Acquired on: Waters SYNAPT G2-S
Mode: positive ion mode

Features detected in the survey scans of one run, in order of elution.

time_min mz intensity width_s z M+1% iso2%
8.05 259.166 1.2e3 33 - - -
8.05 124.965 1.0e3 101 - - -
8.05 286.309 9.0e2 20 - - -
8.05 292.224 4.3e2 15 - - -
8.05 186.185 3.5e2 23 - - -
8.05 311.254 2.6e2 48 - - -
8.05 143.981 2.1e2 36 - - -
8.05 281.171 1.7e2 25 - - -
8.13 351.213 1.7e3 23 - - -
8.13 100.957 1.6e3 175 1 11 -
8.13 436.344 9.4e2 31 1 31 -
8.13 165.991 4.4e2 88 - - -
8.13 375.212 3.3e2 20 - - -
8.19 249.182 1.3e3 28 - - -
8.19 325.197 1.3e3 16 - - -
8.19 339.250 8.6e2 25 - - -
8.19 367.244 5.8e2 20 - - -
8.19 230.139 4.2e2 35 - - -
8.27 321.203 1.1e3 20 - - -
8.27 126.960 5.9e2 89 - - -
8.27 329.208 5.7e2 56 - - -
8.27 251.200 2.4e2 40 - - -
8.27 215.888 2.2e2 36 - - -
8.27 255.119 2.2e2 31 - - -
8.27 226.160 1.7e2 43 - - -
8.33 249.184 8.4e2 20 - - -
8.33 383.309 5.0e2 23 - - -
8.33 156.042 3.9e2 64 - - -
8.33 365.233 2.1e2 40 - - -
8.33 136.047 1.6e2 40 - - -
8.41 269.209 1.4e3 15 - - -
8.46 263.197 1.8e3 20 - - -
8.46 243.135 9.7e2 16 - - -
8.46 285.129 3.6e2 15 - - -
8.46 271.187 2.3e2 20 - - -
8.52 133.064 1.1e3 134 - - -
8.52 293.208 8.3e2 33 - - -
8.52 351.250 4.2e2 16 - - -
8.66 399.248 6.9e2 24 - - -
8.66 548.349 6.6e2 24 - - -
8.66 177.113 5.4e2 53 - - -
8.74 529.315 1.1e3 28 - - -
8.74 174.089 3.5e2 108 - - -
8.74 315.189 3.5e2 40 - - -
8.80 277.213 1.7e3 20 - - -
8.88 550.430 1.4e3 28 1 41 -
8.88 349.234 1.3e3 32 - - -
8.88 319.225 4.8e2 40 - - -
8.94 678.475 1.3e3 20 - - -
8.94 226.159 6.4e2 56 - - -
8.94 453.289 3.0e2 33 - - -
8.99 291.229 2.1e3 20 - - -
8.99 473.343 1.3e3 15 - - -
8.99 371.182 1.0e3 15 - - -
8.99 282.221 6.9e2 129 - - -
8.99 300.884 5.8e2 80 - - -
8.99 441.320 3.2e2 23 - - -
9.07 363.249 1.5e3 25 - - -
9.07 321.239 1.1e3 23 - - -
9.07 325.198 4.9e2 43 - - -
9.07 156.042 3.6e2 35 - - -
9.13 350.265 2.1e3 13 - - -
9.13 399.213 1.1e3 28 - - -
9.13 343.223 9.2e2 23 - - -
9.13 536.163 5.6e2 37 - - -
9.13 524.822 5.2e2 28 - - -
9.13 541.118 3.7e2 28 - - -
9.13 537.163 3.5e2 28 - - -
9.13 164.929 2.8e2 33 - - -
9.13 232.168 2.1e2 32 - - -
9.21 575.408 1.1e3 16 - - -
9.21 301.074 1.1e3 53 - - -
9.21 619.437 8.4e2 25 - - -
9.21 663.458 5.9e2 28 - - -
9.21 220.111 5.8e2 73 - - -
9.21 185.889 5.4e2 71 - - -
9.21 592.810 4.4e2 72 - - -
9.21 264.928 2.3e2 28 - - -
9.21 796.774 2.3e2 21 - - -
9.21 832.687 2.2e2 20 - - -
9.21 354.890 2.1e2 16 - - -
9.27 531.384 1.6e3 28 1 23 -
9.27 307.222 8.1e2 20 - - -
9.27 242.847 7.2e2 40 - - -
9.27 245.098 4.5e2 25 - - -
9.27 329.194 4.0e2 79 - - -
9.27 770.848 3.8e2 51 - - -
9.27 263.162 3.7e2 53 - - -
9.27 190.098 2.3e2 68 - - -
9.35 171.149 1.8e3 132 - - -
9.35 305.244 1.1e3 28 - - -
9.35 329.244 8.0e2 12 - - -
9.35 374.302 6.8e2 25 - - -
9.35 128.954 6.6e2 91 - - -
9.35 702.861 6.5e2 32 - - -
9.35 290.074 6.3e2 33 - - -
9.35 313.163 4.4e2 64 - - -
9.35 251.125 4.4e2 87 - - -
9.35 622.469 3.7e2 28 - - -
9.35 323.220 3.7e2 28 - - -
